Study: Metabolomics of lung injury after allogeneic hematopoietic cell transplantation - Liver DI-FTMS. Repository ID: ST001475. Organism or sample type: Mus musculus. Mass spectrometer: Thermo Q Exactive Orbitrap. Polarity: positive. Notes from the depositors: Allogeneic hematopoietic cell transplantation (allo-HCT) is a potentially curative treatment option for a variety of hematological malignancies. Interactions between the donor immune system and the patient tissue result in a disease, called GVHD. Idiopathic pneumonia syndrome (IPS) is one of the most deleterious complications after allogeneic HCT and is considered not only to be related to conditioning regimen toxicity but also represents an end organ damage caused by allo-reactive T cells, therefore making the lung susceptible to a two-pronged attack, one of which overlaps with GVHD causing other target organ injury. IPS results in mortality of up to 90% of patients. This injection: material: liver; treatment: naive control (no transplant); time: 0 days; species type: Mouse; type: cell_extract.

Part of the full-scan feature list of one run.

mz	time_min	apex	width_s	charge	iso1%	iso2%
878.729	4.18	6.9e5	323	-	-	-
506.415	4.18	5.6e5	38	-	-	-
663.454	4.18	5.4e5	70	-	-	-
921.773	4.27	1.8e6	70	-	-	-
520.333	4.27	6.4e5	258	-	-	-
790.559	4.27	5.9e5	118	-	-	-
744.593	4.27	5.1e5	22	-	-	-
776.638	4.36	1.0e6	59	-	-	-
868.846	4.36	6.0e5	167	-	-	-
732.554	4.36	5.6e5	86	-	-	-
884.827	4.45	6.6e6	70	-	-	-
928.832	4.45	8.6e5	48	-	-	-
908.781	4.45	6.8e5	32	-	-	-
789.515	4.45	6.3e5	48	-	-	-
888.802	4.45	4.8e5	48	-	-	-
879.803	4.54	1.1e7	220	-	-	-
891.852	4.54	4.7e6	124	-	-	-
920.876	4.54	8.9e5	59	-	-	-
792.551	4.54	8.0e5	102	-	-	-
907.778	4.54	7.1e5	91	-	-	-
316.321	4.54	5.9e5	151	-	-	-
936.750	4.54	5.0e5	32	-	-	-
911.792	4.54	5.0e5	86	-	-	-
797.637	4.63	1.1e6	102	1	79	-
932.791	4.63	7.0e5	113	-	-	-
931.840	4.63	5.8e5	32	-	-	-
904.745	4.63	5.4e5	108	-	-	-
854.568	4.63	4.6e5	38	-	-	-
782.569	4.81	2.3e7	54	-	-	-
780.553	4.81	1.6e6	97	-	-	-
912.850	4.81	1.6e6	124	-	-	-
928.831	4.81	1.1e6	48	-	-	-
935.801	4.90	6.1e5	237	-	-	-
849.767	4.99	2.5e6	167	-	-	-
933.793	4.99	6.3e5	38	-	-	-
905.763	4.99	6.0e5	32	1	87	-
801.685	4.99	5.3e5	75	-	-	-
743.533	4.99	5.0e5	43	-	-	-
244.263	4.99	4.4e5	38	-	-	-
908.836	5.08	2.3e6	54	-	-	-
770.561	5.08	9.8e5	215	-	-	-
857.586	5.08	5.1e5	91	-	-	-
758.570	5.17	1.7e7	75	-	-	-
783.573	5.17	1.4e7	75	-	-	-
891.847	5.17	3.9e6	70	-	-	-
780.554	5.17	1.5e6	65	1	78	46
798.640	5.17	1.0e6	54	-	-	-
879.741	5.17	9.1e5	124	-	-	-
905.836	5.17	6.0e5	118	-	-	-
844.634	5.17	5.4e5	161	-	-	-
794.627	5.26	2.0e6	102	-	-	-
884.758	5.26	5.7e5	81	-	-	-
931.825	5.26	5.5e5	48	-	-	-
920.876	5.35	7.7e5	32	-	-	-
933.792	5.35	5.4e5	54	-	-	-
906.830	5.44	3.3e6	43	-	-	-
818.627	5.44	2.1e6	86	-	-	-
776.638	5.44	1.0e6	59	-	-	-
619.222	5.44	4.7e5	59	-	-	-
782.569	5.53	2.2e7	48	-	-	-
882.821	5.53	7.2e6	54	-	-	-
884.822	5.53	6.8e6	140	-	-	-
871.758	5.53	3.1e6	38	-	-	-
916.857	5.53	1.5e6	220	-	-	-
898.875	5.53	1.4e6	118	-	-	-
946.785	5.53	1.2e6	134	-	-	-
781.557	5.53	1.0e6	65	-	-	-
928.832	5.53	9.9e5	38	-	-	-
906.775	5.53	9.5e5	48	-	-	-
775.595	5.53	6.5e5	118	-	-	-
736.576	5.53	5.7e5	22	-	-	-
903.892	6.06	5.3e5	156	-	-	-
758.570	6.15	1.7e7	75	-	-	-
783.573	6.15	1.4e7	54	-	-	-
879.804	6.15	1.1e7	140	-	-	-
884.827	6.15	6.8e6	38	-	-	-
871.758	6.15	3.1e6	32	-	-	-
908.836	6.15	2.5e6	54	-	-	-
839.618	6.15	1.9e6	210	-	-	-
916.856	6.15	1.5e6	124	-	-	-
798.641	6.15	1.1e6	43	-	-	-
776.638	6.15	1.1e6	70	-	-	-
920.876	6.15	8.9e5	65	-	-	-
932.790	6.15	7.9e5	65	1	71	-
785.569	6.15	6.2e5	91	-	-	-
804.661	6.15	5.9e5	38	-	-	-
789.515	6.15	4.9e5	32	-	-	-
787.508	6.15	4.5e5	27	-	-	-
832.585	6.24	4.9e6	140	-	-	-
817.624	6.24	3.0e6	194	-	-	-
780.553	6.24	1.6e6	27	-	-	-
928.811	6.24	1.2e6	113	-	-	-
947.788	6.24	1.0e6	81	-	-	-
928.817	6.24	9.9e5	323	-	-	-
908.781	6.24	7.0e5	156	-	-	-
898.798	6.24	6.5e5	124	-	-	-
888.801	6.24	4.9e5	38	-	-	-
770.559	6.33	9.6e5	27	-	-	-
931.838	6.42	6.1e5	161	-	-	-
871.758	6.60	3.3e6	22	-	-	-
801.684	6.60	5.5e5	70	-	-	-
884.823	6.69	6.7e6	118	-	-	-
906.830	6.69	3.9e6	70	-	-	-
898.875	6.69	1.4e6	75	1	91	-
781.557	6.69	9.6e5	38	-	-	-
880.743	6.69	7.1e5	75	-	-	-
933.791	6.69	6.2e5	38	-	-	-
886.786	6.69	6.2e5	75	-	-	-
931.825	6.69	5.1e5	91	-	-	-
916.859	6.78	1.5e6	188	-	-	-
911.792	6.78	6.8e5	177	1	90	-
886.400	6.78	6.3e5	59	-	-	-
952.815	6.78	6.3e5	333	-	-	-
878.729	6.78	6.2e5	124	-	-	-
779.649	6.78	5.7e5	172	-	-	-
788.672	6.78	4.7e5	59	-	-	-
849.764	6.87	2.3e6	59	-	-	-
780.553	7.05	1.6e6	81	-	-	-
742.533	7.14	6.0e5	86	-	-	-
833.588	7.23	3.2e6	70	-	-	-
839.617	7.23	2.0e6	43	1	77	-
776.638	7.23	1.1e6	38	-	-	-
782.569	7.32	2.4e7	161	1	62	-
758.570	7.32	1.8e7	86	-	-	-
883.824	7.32	7.1e6	124	-	-	-
884.824	7.32	7.0e6	151	-	-	-
891.850	7.32	4.7e6	204	-	-	-
905.825	7.32	4.5e6	263	1	74	68
849.772	7.32	2.5e6	54	-	-	-
849.767	7.32	2.5e6	70	-	-	-
921.773	7.32	2.1e6	118	-	-	-
794.628	7.32	2.1e6	102	-	-	-
796.634	7.32	1.4e6	419	-	-	-
898.874	7.32	1.2e6	43	-	-	-
781.557	7.32	1.0e6	59	-	-	-
928.812	7.32	1.0e6	269	-	-	-
920.877	7.32	9.6e5	48	-	-	-
906.775	7.32	9.2e5	124	-	-	-
933.793	7.32	7.1e5	27	-	-	-
868.846	7.32	5.9e5	145	-	-	-
774.556	7.32	5.4e5	161	-	-	-
790.559	7.32	5.4e5	108	-	-	-
668.625	7.32	5.3e5	32	-	-	-
828.661	7.32	5.3e5	86	-	-	-
737.580	7.32	5.0e5	65	-	-	-
947.788	7.41	9.5e5	81	-	-	-
775.595	7.41	6.3e5	97	-	-	-
833.588	7.50	3.3e6	48	-	-	-
840.620	7.50	1.5e6	22	-	-	-
933.790	7.50	7.9e5	38	-	-	-
869.842	7.50	7.0e5	355	-	-	-
906.761	7.50	5.3e5	172	-	-	-
880.744	7.59	6.3e5	43	-	-	-
779.649	7.59	5.7e5	54	-	-	-
879.804	7.68	1.1e7	91	-	-	-
931.843	7.68	8.1e5	151	-	-	-
789.515	7.68	4.5e5	59	-	-	-
795.631	7.77	1.7e6	263	-	-	-
920.876	7.94	1.0e6	38	-	-	-
905.837	7.94	5.5e5	70	-	-	-
780.554	8.21	1.6e6	48	-	-	-
770.560	8.21	1.1e6	75	-	-	-
832.585	8.30	4.9e6	145	-	-	-
871.758	8.30	3.4e6	32	-	-	-
849.772	8.30	2.5e6	32	-	-	-
840.621	8.30	1.7e6	91	-	-	-
898.875	8.30	1.6e6	54	-	-	-
931.838	8.30	5.7e5	43	-	-	-
790.559	8.30	5.5e5	75	-	-	-
962.765	8.30	5.1e5	54	-	-	-
742.529	8.30	4.8e5	32	-	-	-
908.837	8.39	2.6e6	177	-	-	-
928.832	8.39	1.1e6	54	-	-	-
799.644	8.39	9.6e5	247	-	-	-
613.551	8.39	5.1e5	118	-	-	-
641.606	8.48	5.9e5	70	-	-	-
886.786	8.48	5.3e5	32	-	-	-
849.764	8.57	2.6e6	65	-	-	-
916.862	8.57	1.4e6	22	-	-	-
928.819	8.57	1.1e6	194	-	-	-
798.641	8.57	1.1e6	145	-	-	-
920.876	8.57	9.1e5	43	-	-	-
880.744	8.57	6.3e5	43	-	-	-
908.780	8.57	6.3e5	86	-	-	-
930.848	8.57	5.7e5	108	-	-	-
947.788	8.66	1.0e6	102	-	-	-
776.639	8.66	1.0e6	86	-	-	-
906.765	8.75	4.6e5	32	-	-	-
921.773	8.84	1.9e6	48	-	-	-
1214.260	8.84	6.0e5	38	-	-	-
415.212	9.02	6.0e5	199	-	-	-
736.576	9.02	5.6e5	140	-	-	-
903.741	9.02	5.3e5	43	-	-	-
787.508	9.11	4.8e5	38	-	-	-
732.554	9.20	6.6e5	263	-	-	-
848.648	9.20	5.6e5	70	-	-	-
776.637	9.29	9.3e5	54	-	-	-
817.633	9.29	6.5e5	161	-	-	-
878.729	9.29	5.1e5	38	-	-	-
794.628	9.38	2.0e6	118	-	-	-
906.775	9.38	1.0e6	108	-	-	-
782.569	9.47	2.3e7	97	1	65	-
758.570	9.47	1.8e7	91	-	-	-
884.827	9.47	7.4e6	38	-	-	-
921.773	9.47	2.5e6	48	-	-	-
839.618	9.47	2.2e6	113	-	-	-
781.557	9.47	1.2e6	145	-	-	-
920.877	9.47	9.4e5	75	1	90	-
935.801	9.47	6.7e5	81	-	-	-
899.878	9.56	1.1e6	70	-	-	-
839.617	9.74	2.2e6	38	-	-	-
770.560	9.74	1.1e6	59	-	-	-
